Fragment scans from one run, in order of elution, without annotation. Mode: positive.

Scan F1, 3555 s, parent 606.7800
133.0860:136,
135.1168:55,
149.0234:151,
157.1223:442,
158.1260:51,
159.1379:94,
175.1329:999,
176.1362:65,
217.1051:55,
227.1998:86,
233.1747:368,
251.1849:56,
265.9624:66,
290.2840:71,
291.2157:78,
294.2792:203,
309.2271:86,
325.2733:253,
367.2683:58,
447.2902:62,
505.3366:64,
573.4889:90

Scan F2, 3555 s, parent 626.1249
149.0233:999,
150.0267:88,
157.1224:367,
159.1379:91,
167.0339:151,
173.1174:51,
175.1329:871,
176.1361:76,
227.2004:463,
233.1747:357,
251.1858:59,
255.2311:109,
283.2615:61,
291.2159:83,
309.2269:50,
309.2777:88,
313.2727:50,
325.2731:53,
327.2889:53,
355.0701:52,
367.2691:61,
621.4183:54

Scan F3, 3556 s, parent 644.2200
133.0860:83,
149.0234:132,
157.1223:407,
159.1375:70,
173.1172:56,
175.1329:999,
176.1361:67,
233.1744:382,
234.1770:55,
251.1849:67,
253.1408:79,
255.2315:219,
291.2160:87,
309.2780:187,
313.2734:162,
447.2928:95,
505.3313:52,
563.3738:80,
621.4150:61

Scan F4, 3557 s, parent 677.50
149.0234:178,
157.1222:370,
159.1377:93,
173.1172:50,
175.1329:999,
176.1362:89,
227.1995:51,
233.1746:435,
234.1779:57,
247.2053:59,
251.1848:59,
291.2169:68,
309.2268:60,
367.2659:57,
447.2907:76,
505.3318:98,
563.3766:66,
621.4163:66

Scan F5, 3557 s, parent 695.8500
149.0234:444,
149.0447:231,
157.0861:167,
157.1224:400,
159.1379:118,
167.0554:209,
175.1329:999,
176.1358:103,
221.0846:180,
225.0427:683,
227.0222:120,
227.2002:97,
233.1745:515,
239.0947:734,
291.2158:81,
295.1022:85,
299.0615:571,
309.2271:91,
447.2922:123,
505.3345:110,
563.3810:94,
621.4180:92

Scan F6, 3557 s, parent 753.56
157.1223:376,
159.1380:90,
173.1172:64,
175.1329:999,
176.1362:90,
184.0733:65,
215.1642:50,
227.2004:669,
228.2034:110,
233.1746:471,
251.1854:55,
255.2324:50,
291.2165:106,
307.2622:56,
309.2260:65,
367.2680:65,
447.2911:75,
505.3329:86,
563.3762:60,
621.4184:94,
679.4587:60,
737.4987:61

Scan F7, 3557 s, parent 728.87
157.1223:346,
159.1380:103,
167.0340:163,
168.0785:175,
175.1329:999,
176.1364:108,
184.0731:104,
233.1747:505,
234.1777:75,
251.1857:54,
291.2159:105,
299.0613:72,
309.2281:58,
340.3572:108,
474.4157:713,
475.4188:336,
476.4230:74,
505.3360:51,
563.3778:55,
621.4159:58,
679.4623:54,
726.6606:280

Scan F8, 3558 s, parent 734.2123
157.1223:115,
174.9922:72,
175.1329:281,
184.0733:999,
185.0768:50,
227.2004:100,
233.1745:131

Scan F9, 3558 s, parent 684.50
149.0234:135,
149.1325:86,
151.1481:101,
163.1481:83,
165.1637:107,
175.1330:172,
177.1638:590,
178.1671:81,
179.1794:99,
189.1637:239,
191.1796:85,
205.1952:169,
233.1742:69,
259.2419:823,
260.2452:167,
261.2574:362,
361.2735:205,
363.2889:999,
364.2922:224,
555.3960:69,
649.5189:206,
650.5217:112

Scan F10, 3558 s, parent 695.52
149.0234:588,
157.0862:212,
157.1224:419,
159.1381:103,
167.0337:68,
171.1382:73,
175.1329:999,
176.1363:101,
227.2005:98,
233.1746:500,
234.1778:71,
291.2161:121,
299.0609:72,
309.2265:90,
363.2887:65,
367.2686:74,
389.2487:66,
447.2937:77,
505.3354:104,
563.3730:77,
621.4101:78,
679.4590:80

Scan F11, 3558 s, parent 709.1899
149.0233:116,
157.1223:348,
159.1381:96,
173.1175:52,
175.1329:943,
176.1362:109,
177.1636:59,
184.0735:73,
227.2005:600,
228.2037:114,
233.1745:469,
234.1779:61,
251.1850:60,
255.2320:52,
259.2419:61,
291.2162:93,
367.2684:53,
460.3996:999,
461.4030:211,
472.4002:131,
474.4182:49,
486.4158:105

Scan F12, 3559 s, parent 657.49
149.0233:89,
157.1223:462,
159.1380:75,
175.1330:999,
176.1362:114,
225.0427:80,
227.2002:224,
233.1745:467,
234.1787:56,
251.1843:73,
291.2157:88,
294.2793:66,
295.2807:64,
299.0617:91,
309.2271:75,
313.2745:151,
447.2918:119,
487.3288:61,
505.3331:93,
543.3964:91,
563.3762:107,
621.4173:92

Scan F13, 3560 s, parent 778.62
167.0338:801,
168.0372:64,
175.1329:447,
176.1360:66,
184.0732:999,
185.0770:78,
227.2002:409,
233.1745:223,
241.1792:158,
255.2317:160,
259.1900:130,
299.0615:67,
359.0272:63,
447.2904:68,
563.3761:69,
679.4611:68

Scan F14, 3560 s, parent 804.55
175.1329:58,
184.0732:61,
189.0161:63,
283.2628:131,
301.1406:309,
302.1443:68,
309.2786:110,
310.2831:45,
413.2658:999,
414.2690:304,
415.2726:67

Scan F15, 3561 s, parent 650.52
135.1169:641,
145.0498:87,
149.0234:102,
149.1325:125,
151.1483:84,
157.1224:243,
175.1328:675,
177.1638:283,
179.1789:98,
189.1633:93,
191.1791:99,
233.1746:307,
259.2417:925,
260.2449:235,
261.2574:240,
287.2355:89,
363.2887:709,
364.2909:175,
391.2837:999,
392.2876:291,
405.2988:89,
650.5219:908

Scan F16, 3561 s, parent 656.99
149.0234:86,
157.1222:462,
159.1382:109,
175.1328:999,
176.1359:104,
223.0635:72,
225.0430:158,
227.2004:196,
233.1746:437,
251.1850:67,
285.0095:78,
291.2158:97,
294.2789:231,
299.0612:164,
313.2734:115,
367.2686:78,
425.3117:62,
447.2906:68,
505.3379:92,
543.4001:122,
563.3742:72,
621.4231:99

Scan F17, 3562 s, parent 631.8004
133.0861:69,
149.0233:458,
150.0270:43,
157.1223:417,
159.1377:88,
167.0336:43,
173.1172:53,
175.1329:999,
176.1363:99,
227.2001:71,
233.1746:454,
234.1776:60,
251.1848:56,
291.2123:67,
309.2266:45,
367.2686:62,
389.2510:45,
413.2675:82,
447.2926:69,
505.3331:48,
563.3749:70,
621.4159:69

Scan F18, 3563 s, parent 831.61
175.1329:999,
176.1358:113,
184.0733:781,
225.0429:149,
233.1745:519,
264.2680:140,
278.2842:406,
285.0093:186,
291.2162:100,
299.0613:211,
301.1393:147,
307.2627:113,
309.2779:226,
310.2808:117,
355.0707:198,
359.0291:175,
413.2661:485,
414.2707:169,
441.2972:163,
505.3348:91,
621.4171:95,
679.4584:116

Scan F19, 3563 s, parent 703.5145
149.0234:500,
157.1223:421,
159.1376:107,
167.0555:100,
175.1329:999,
176.1363:113,
184.0733:124,
225.0428:173,
227.0399:105,
227.2007:115,
233.1745:449,
239.0944:126,
241.0921:109,
285.0087:99,
291.2148:107,
299.0614:167,
312.3258:794,
313.3293:218,
447.2934:120,
505.3337:124,
621.4187:128,
679.4589:171

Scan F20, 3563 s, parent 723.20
157.1223:437,
159.1383:93,
171.1377:82,
175.1329:999,
176.1364:81,
184.0734:739,
199.1689:103,
227.2004:175,
233.1746:423,
291.2121:79,
297.2573:73,
299.0608:67,
309.2270:73,
367.2676:69,
413.2666:99,
472.3985:122,
474.4199:71,
486.4152:739,
487.4196:103,
495.2664:218,
496.2669:74,
551.3309:91

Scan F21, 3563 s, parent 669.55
149.1325:97,
151.1481:99,
157.1223:66,
163.1479:80,
165.1639:95,
175.1329:168,
177.1638:304,
179.1796:100,
189.1638:132,
191.1796:105,
205.1951:138,
233.1742:78,
259.2419:453,
260.2452:123,
261.2575:303,
361.2730:80,
363.2888:999,
364.2922:295,
555.3972:73,
557.4107:101,
649.5179:95,
651.5317:83

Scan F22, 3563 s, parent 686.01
149.0233:157,
149.1325:89,
151.1482:130,
163.1483:84,
165.1638:141,
175.1331:154,
177.1638:535,
178.1672:97,
179.1797:119,
189.1637:206,
191.1796:90,
205.1951:187,
259.2419:671,
260.2452:175,
261.2575:446,
262.2607:92,
361.2736:168,
363.2890:999,
364.2923:279,
649.5187:157,
650.5222:101,
651.5327:79

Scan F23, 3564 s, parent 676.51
149.0233:182,
157.1224:432,
159.1378:87,
173.1173:54,
175.1329:999,
176.1361:115,
223.0632:65,
225.0421:118,
227.2002:41,
233.1746:398,
234.1777:64,
251.1853:61,
284.2941:66,
291.2165:68,
299.0618:129,
309.2271:51,
367.2684:57,
389.2506:42,
447.2922:97,
505.3333:84,
563.3751:77,
621.4178:88

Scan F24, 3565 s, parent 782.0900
167.0339:62,
175.1329:296,
184.0734:100,
227.2005:110,
233.1746:135,
255.2317:74,
281.1717:42,
301.1406:120,
393.2972:999,
394.3010:102,
413.2659:514,
414.2696:55

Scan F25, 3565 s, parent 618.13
133.0860:60,
149.0233:115,
157.1223:425,
159.1381:91,
173.1175:50,
175.1329:999,
176.1367:97,
227.2003:130,
233.1745:382,
234.1780:63,
251.1843:50,
291.2161:74,
309.2260:67,
367.2680:56,
447.2921:45

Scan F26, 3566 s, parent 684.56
149.0233:106,
149.1325:87,
151.1482:101,
163.1482:91,
165.1638:107,
175.1330:147,
177.1638:559,
178.1670:76,
179.1796:90,
189.1638:223,
191.1796:85,
205.1952:172,
259.2419:756,
260.2451:171,
261.2574:369,
361.2736:207,
363.2889:999,
364.2922:194,
555.3956:66,
649.5190:186,
650.5222:119,
651.5322:71

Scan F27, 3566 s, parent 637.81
133.0861:49,
149.0233:292,
157.1223:361,
159.1383:82,
171.1019:80,
173.1170:65,
175.1329:999,
176.1365:101,
215.1641:48,
233.1744:459,
234.1781:68,
251.1851:60,
291.2159:94,
309.2269:54,
311.2929:49,
349.2571:48,
367.2676:79,
389.2518:83,
447.2928:86,
505.3361:112,
563.3749:115,
621.4221:98

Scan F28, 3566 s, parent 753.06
157.1223:316,
159.1377:128,
173.1171:70,
175.1329:999,
176.1362:103,
184.0732:276,
227.2004:502,
233.1745:475,
234.1773:74,
251.1853:69,
291.2159:97,
367.2675:85,
679.4568:60

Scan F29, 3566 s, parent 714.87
149.0233:389,
157.1223:390,
158.1257:51,
159.1381:101,
173.1172:64,
175.1329:999,
176.1367:106,
227.2006:323,
233.1746:491,
234.1786:76,
251.1853:55,
291.2158:93,
309.2277:69,
363.2885:62,
367.2679:80,
425.3102:59,
460.3988:53,
474.4164:300,
475.4222:147,
563.3755:64,
679.4621:68,
712.6411:156

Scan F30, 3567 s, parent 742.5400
157.1223:384,
159.1381:86,
167.0555:182,
175.1329:999,
176.1365:93,
184.0734:260,
225.0430:168,
227.2005:138,
233.1746:428,
239.0949:164,
285.0094:175,
291.2169:89,
299.0615:688,
300.0620:212,
301.0588:126,
344.9753:175,
355.0691:97,
359.0283:336,
360.0288:106,
361.0272:68,
413.2662:188,
488.3943:92

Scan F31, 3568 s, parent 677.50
149.0234:152,
157.1222:359,
159.1380:71,
173.1174:56,
175.1329:999,
176.1363:80,
223.0634:112,
225.0428:162,
227.2001:49,
233.1746:415,
234.1781:50,
251.1853:51,
285.0077:79,
291.2123:104,
299.0615:188,
309.2260:60,
355.0695:69,
367.2698:53,
389.2495:48,
425.3107:61,
505.3346:58,
563.3774:76

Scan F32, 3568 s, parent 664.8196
149.0236:85,
157.1224:233,
175.1329:550,
176.1361:61,
177.1634:84,
223.0637:70,
225.0428:144,
227.2006:218,
233.1745:273,
259.2417:126,
291.2163:65,
299.0614:123,
359.0279:145,
363.2892:177,
383.1402:85,
439.2031:389,
440.2063:122,
495.2656:999,
496.2690:401,
497.2717:93,
551.3279:202,
552.3291:87

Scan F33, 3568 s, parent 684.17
149.0234:144,
149.1325:86,
151.1481:97,
163.1483:86,
165.1638:106,
175.1331:183,
177.1638:589,
178.1672:73,
179.1796:104,
189.1638:217,
191.1795:84,
205.1951:164,
233.1745:74,
259.2419:766,
260.2453:174,
261.2575:368,
361.2733:185,
363.2889:999,
364.2924:196,
555.3965:73,
649.5186:201,
650.5221:113

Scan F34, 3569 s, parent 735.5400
157.1223:106,
174.9920:42,
175.1329:240,
184.0733:999,
185.0768:63,
227.2004:120,
233.1747:117,
255.2316:45

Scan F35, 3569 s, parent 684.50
149.0233:161,
149.1325:91,
151.1481:99,
157.1223:81,
163.1480:80,
165.1638:128,
175.1329:213,
177.1637:539,
179.1795:103,
189.1636:209,
191.1793:83,
205.1951:182,
233.1744:91,
259.2418:752,
260.2455:159,
261.2574:419,
361.2733:195,
363.2889:999,
364.2922:197,
649.5178:172,
650.5204:87,
651.5328:85

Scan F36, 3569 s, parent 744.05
157.1223:109,
175.1330:274,
184.0734:999,
233.1748:135,
285.0097:52,
299.0614:149,
300.0620:60,
301.0588:51,
359.0272:61,
413.2646:42

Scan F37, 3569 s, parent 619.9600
133.0862:67,
149.0232:177,
157.1223:501,
159.1378:81,
175.1331:999,
176.1362:85,
227.2005:220,
233.1745:364,
234.1782:59,
291.2162:55,
447.2915:72,
505.3317:75,
563.3743:78

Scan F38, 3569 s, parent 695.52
149.0233:581,
157.0861:202,
157.1224:397,
159.1377:107,
167.0337:60,
173.1175:66,
175.1329:999,
176.1366:106,
225.0430:62,
227.2003:79,
233.1747:485,
234.1779:75,
291.2166:94,
363.2900:82,
367.2679:73,
389.2490:69,
447.2916:72,
505.3328:90,
563.3759:62,
621.4170:84,
679.4592:74,
693.5392:61

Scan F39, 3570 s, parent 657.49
149.0234:85,
157.1224:423,
159.1379:74,
175.1329:999,
176.1364:117,
223.0636:185,
225.0428:327,
227.2001:169,
233.1746:475,
285.0089:162,
291.2162:78,
294.2792:84,
299.0614:305,
300.0625:87,
309.2267:79,
313.2735:270,
355.0695:142,
359.0281:120,
447.2915:92,
505.3338:80,
563.3762:102,
621.4200:85

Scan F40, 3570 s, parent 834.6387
59.0499:237,
73.0475:46,
86.0970:146,
91.0580:68,
117.0913:42,
125.0000:63,
184.0733:999,
185.0768:52,
285.0091:41,
299.0613:48

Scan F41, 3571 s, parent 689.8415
149.0234:487,
149.1322:76,
150.0269:86,
151.1482:118,
157.1223:392,
159.1380:78,
165.1640:117,
175.1329:999,
176.1362:115,
179.1796:95,
205.1952:121,
227.2003:180,
233.1746:522,
261.2574:266,
262.2610:220,
291.2156:110,
299.2576:197,
363.2894:296,
364.2925:339,
365.2970:116,
558.4135:118,
652.5344:107

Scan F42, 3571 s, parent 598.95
135.1168:74,
137.1325:102,
149.0233:209,
149.1325:65,
151.1481:79,
157.1223:264,
175.1329:608,
176.1357:57,
233.1746:233,
255.2321:64,
291.2155:56,
299.2582:61,
311.2586:120,
313.2735:999,
314.2765:183,
325.2733:623,
326.2768:147,
327.2891:491,
328.2917:75,
563.5031:628,
564.5060:303,
565.5171:380

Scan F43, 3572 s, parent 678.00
149.0233:124,
157.1223:302,
159.1381:62,
175.1329:677,
176.1362:77,
223.0629:87,
225.0428:144,
227.2000:71,
233.1746:289,
234.1776:48,
251.1848:51,
278.2834:45,
285.0095:48,
299.0609:134,
300.0622:53,
439.2035:162,
447.2904:66,
495.2654:999,
551.3285:531,
563.3764:74,
607.3939:122,
621.4194:59

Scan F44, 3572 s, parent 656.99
149.0234:87,
157.1222:439,
159.1378:114,
175.1328:999,
176.1360:91,
223.0630:164,
225.0428:294,
227.2004:247,
233.1745:432,
285.0084:116,
291.2151:102,
294.2785:287,
295.2818:90,
299.0611:223,
313.2734:266,
355.0699:112,
359.0264:106,
447.2908:99,
505.3366:92,
543.3970:115,
563.3752:85,
621.4164:104

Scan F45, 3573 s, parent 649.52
135.1169:318,
145.0497:65,
149.0234:120,
149.1326:105,
151.1483:71,
157.1224:359,
175.1330:742,
177.1636:183,
189.1635:79,
191.1793:73,
227.2000:70,
233.1749:248,
259.2417:556,
260.2442:115,
261.2569:161,
291.2169:71,
309.2271:73,
363.2894:395,
364.2938:83,
391.2837:583,
392.2872:179,
649.5193:999

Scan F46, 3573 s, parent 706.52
199.1687:79,
227.2003:999,
233.1743:650,
234.1771:84,
251.1858:83,
255.2318:87,
291.2162:176,
299.0607:92,
299.2577:76,
307.2625:88,
309.2266:118,
327.0781:61,
349.2573:65,
359.0281:67,
367.2682:86,
425.3098:56,
563.5375:106,
565.5492:97,
621.4186:69,
679.4611:59

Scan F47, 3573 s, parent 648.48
135.1169:496,
149.0237:149,
149.1324:120,
151.1479:73,
157.1224:268,
163.1479:79,
175.1329:656,
177.1639:249,
179.1792:82,
189.1635:88,
191.1795:101,
227.2018:122,
233.1747:236,
259.2419:855,
260.2448:114,
261.2572:183,
269.2256:103,
287.2371:84,
363.2891:634,
364.2931:105,
391.2841:999,
392.2866:212

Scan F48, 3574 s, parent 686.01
149.0233:274,
149.1325:92,
151.1482:159,
163.1481:89,
165.1639:146,
175.1330:186,
177.1638:455,
179.1796:140,
189.1638:156,
191.1795:110,
205.1950:250,
233.1744:91,
259.2417:549,
260.2451:146,
261.2574:505,
262.2611:107,
361.2731:139,
363.2889:999,
364.2924:276,
557.4124:104,
649.5186:140,
651.5328:138

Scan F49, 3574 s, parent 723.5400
157.1223:83,
175.1328:226,
184.0732:75,
233.1743:105,
486.4149:999,
487.4183:249

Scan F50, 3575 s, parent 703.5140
149.0234:371,
157.1223:359,
159.1376:77,
175.1328:999,
176.1360:97,
184.0734:125,
225.0421:105,
227.1993:103,
233.1745:431,
285.0105:86,
291.2163:103,
299.0606:128,
312.3257:609,
313.3287:173,
355.0697:83,
359.0273:112,
371.2783:184,
505.3330:86,
563.3779:109,
645.4048:96,
646.4126:89,
679.4601:136

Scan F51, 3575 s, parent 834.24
184.0733:999,
185.0769:50,
221.0841:85,
225.0427:121,
239.0947:240,
240.0958:53,
281.0502:47,
285.0092:278,
286.0093:79,
287.0063:59,
299.0613:409,
300.0617:143,
301.0591:76,
344.9756:95,
355.0695:323,
356.0702:143,
357.0676:97,
359.0278:189,
360.0282:70,
361.0261:55,
415.0363:52,
418.9948:50

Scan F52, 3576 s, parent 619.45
133.0859:64,
149.0233:143,
157.1222:461,
158.1258:53,
159.1377:101,
165.0909:41,
175.1328:999,
176.1364:106,
227.2004:221,
229.1402:42,
233.1744:459,
234.1779:56,
251.1855:71,
291.2158:89,
309.2258:54,
367.2672:59,
389.2471:56,
447.2928:82,
505.3347:84,
563.3743:94

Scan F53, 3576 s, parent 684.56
149.0233:178,
149.1324:89,
151.1481:118,
163.1480:90,
165.1638:129,
175.1330:189,
177.1638:502,
179.1795:102,
189.1638:170,
191.1795:89,
205.1951:194,
233.1747:84,
259.2419:652,
260.2452:133,
261.2574:456,
361.2733:176,
363.2890:999,
364.2924:174,
557.4103:79,
649.5186:143,
650.5226:79,
651.5325:106

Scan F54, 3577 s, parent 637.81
149.0233:335,
157.1223:422,
159.1379:88,
161.0961:73,
167.0336:55,
171.1017:83,
175.1329:999,
176.1362:93,
227.2003:69,
233.1745:479,
234.1785:59,
251.1860:67,
291.2158:102,
309.2270:57,
339.2880:67,
367.2679:59,
389.2492:106,
425.3100:53,
447.2932:120,
505.3351:99,
563.3754:98,
621.4155:97

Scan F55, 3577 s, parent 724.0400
157.1222:71,
175.1329:177,
184.0732:45,
233.1743:78,
474.4167:74,
486.4149:999,
487.4183:273

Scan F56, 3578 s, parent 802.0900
167.0338:146,
168.0372:43,
175.1329:42,
189.0158:43,
301.1407:265,
413.2658:999,
414.2690:122

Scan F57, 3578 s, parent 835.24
184.0733:999,
185.0768:62,
221.0842:68,
225.0428:99,
239.0947:187,
240.0955:71,
241.0920:43,
285.0090:218,
286.0093:96,
287.0070:76,
299.0615:319,
300.0619:150,
301.0596:100,
344.9756:74,
345.9766:44,
355.0695:220,
356.0702:151,
357.0674:131,
359.0282:130,
360.0282:85,
361.0258:72

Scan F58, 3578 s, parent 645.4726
149.0232:249,
157.1223:407,
158.1257:62,
159.1379:126,
173.1175:64,
173.1315:42,
175.1329:999,
176.1359:74,
227.2003:160,
233.1744:400,
256.2633:71,
291.2159:82,
313.2730:68,
389.2527:73,
447.2917:97,
505.3332:97,
515.3657:57,
563.3754:102,
621.4176:105

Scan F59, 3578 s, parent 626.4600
133.0860:57,
149.0234:931,
150.0267:58,
157.1221:420,
159.1378:98,
167.0339:143,
173.1176:40,
175.1329:999,
176.1362:56,
227.2003:660,
233.1743:359,
234.1774:47,
283.2625:51,
309.2267:84,
355.0689:42,
367.2693:46,
505.3370:47,
563.3749:43

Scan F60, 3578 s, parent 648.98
135.1169:562,
145.0496:82,
149.0233:207,
149.1324:111,
157.1223:445,
159.1380:82,
163.1479:89,
175.1328:999,
177.1639:303,
189.1638:105,
191.1791:100,
227.2002:124,
233.1744:443,
259.2417:797,
260.2449:142,
261.2572:215,
269.2266:88,
291.2170:78,
363.2892:594,
364.2908:129,
391.2840:931,
392.2862:184

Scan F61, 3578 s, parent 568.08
149.0232:66,
157.1223:50,
175.1329:121,
227.2001:54,
233.1746:48,
299.2565:54,
312.2892:999,
313.2699:51,
313.2924:144,
330.3363:69,
536.5386:74,
550.5565:159,
551.5705:58

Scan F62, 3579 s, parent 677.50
149.0233:105,
157.1224:465,
159.1380:84,
175.1328:999,
176.1359:104,
225.0425:97,
233.1744:435,
234.1780:46,
299.0614:74,
447.2919:89,
505.3346:77,
563.3743:42,
621.4171:88

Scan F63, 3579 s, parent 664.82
149.0231:88,
157.1222:252,
159.1375:57,
175.1328:597,
176.1362:62,
225.0428:100,
227.2003:214,
233.1744:293,
259.2415:97,
285.0096:51,
291.2155:57,
299.0612:65,
359.0278:132,
363.2898:130,
383.1400:119,
439.2029:383,
440.2077:133,
495.2655:999,
496.2687:396,
497.2725:91,
551.3301:175,
552.3326:104

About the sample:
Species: Theonella swinhoei
MS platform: Q Exactive
Study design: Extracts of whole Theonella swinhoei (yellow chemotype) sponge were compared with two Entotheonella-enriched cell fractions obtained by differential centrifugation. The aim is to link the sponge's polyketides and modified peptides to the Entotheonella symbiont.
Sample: strain: yellow chemotype; material: whole sponge
Study: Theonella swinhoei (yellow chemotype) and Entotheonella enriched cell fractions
